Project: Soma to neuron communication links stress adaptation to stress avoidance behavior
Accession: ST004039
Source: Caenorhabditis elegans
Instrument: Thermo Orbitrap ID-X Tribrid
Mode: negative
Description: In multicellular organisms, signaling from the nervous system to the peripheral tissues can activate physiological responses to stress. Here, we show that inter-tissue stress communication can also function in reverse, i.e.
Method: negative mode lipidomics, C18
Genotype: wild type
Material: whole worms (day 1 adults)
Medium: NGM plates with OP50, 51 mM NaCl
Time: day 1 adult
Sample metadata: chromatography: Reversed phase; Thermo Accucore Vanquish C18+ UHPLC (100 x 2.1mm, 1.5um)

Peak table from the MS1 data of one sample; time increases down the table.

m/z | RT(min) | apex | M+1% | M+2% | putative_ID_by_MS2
409.405 | 16.36 | 2.2e7 | 30 | 4 |
742.575 | 16.36 | 1.9e7 | 47 | 11 |
715.551 | 16.36 | 1.2e6 | - | - |
886.653 | 16.36 | 9.2e5 | 61 | 20 | PC 39:2, C47H90NO8P [M+CH3COO]-
704.554 | 16.36 | 7.2e5 | 25 | - |
824.577 | 16.36 | 6.1e5 | 51 | 12 |
860.637 | 16.39 | 1.9e6 | 52 | 17 | PC 37:1, C45H88NO8P [M+CH3COO]-
832.642 | 16.39 | 1.2e6 | 56 | 17 | C44H88NO7P [M+CH3COO]-
716.559 | 16.41 | 1.1e7 | 44 | 11 |
665.536 | 16.46 | 5.6e5 | - | - |
754.574 | 16.52 | 3.2e6 | 45 | - | C43H81NO7P-
638.572 | 16.52 | 2.4e6 | 42 | - |
741.588 | 16.52 | 2.1e6 | - | - |
833.674 | 16.52 | 1.2e6 | 56 | 16 |
820.585 | 16.52 | 1.1e6 | 60 | - | PE 42:5, C47H84NO8P [M-H]-
758.569 | 16.54 | 2.4e6 | 51 | 12 |
668.583 | 16.57 | 3.8e7 | 46 | 10 | C40H78NO6-
608.562 | 16.57 | 1.3e7 | 42 | 10 | C38H74NO4-
671.557 | 16.57 | 9.5e6 | 44 | 9 |
1338.128 | 16.57 | 4.0e6 | 98 | 42 |
644.538 | 16.57 | 2.1e6 | 45 | 29 |
768.544 | 16.57 | 1.5e6 | 55 | 13 |
722.554 | 16.57 | 6.0e5 | 60 | - |
728.559 | 16.59 | 1.1e8 | 45 | 11 | C41H79NO7P-
1458.126 | 16.59 | 4.9e6 | 102 | 56 | C82H159N2O14P2-
766.575 | 16.59 | 8.0e5 | 39 | - |
796.584 | 16.59 | 6.5e5 | 57 | - | PE 40:3, C45H84NO8P [M-H]-
810.562 | 16.62 | 1.2e6 | 59 | - |
768.591 | 16.62 | 5.8e5 | 41 | - |
409.405 | 16.64 | 7.3e5 | - | - |
703.583 | 16.67 | 3.9e6 | 47 | 10 |
676.564 | 16.67 | 1.3e6 | 44 | 27 | C39H79ClNO5-
800.570 | 16.67 | 1.2e6 | 61 | 17 |
1370.154 | 16.67 | 9.8e5 | 94 | 55 |
700.609 | 16.69 | 2.6e7 | 45 | 11 | C41H82NO7-
640.588 | 16.69 | 1.1e7 | 44 | 10 |
845.674 | 16.69 | 4.5e6 | 54 | 15 |
817.559 | 16.69 | 1.3e6 | 52 | 13 |
715.551 | 16.69 | 1.2e6 | 45 | - |
762.624 | 16.69 | 6.5e5 | 53 | - |
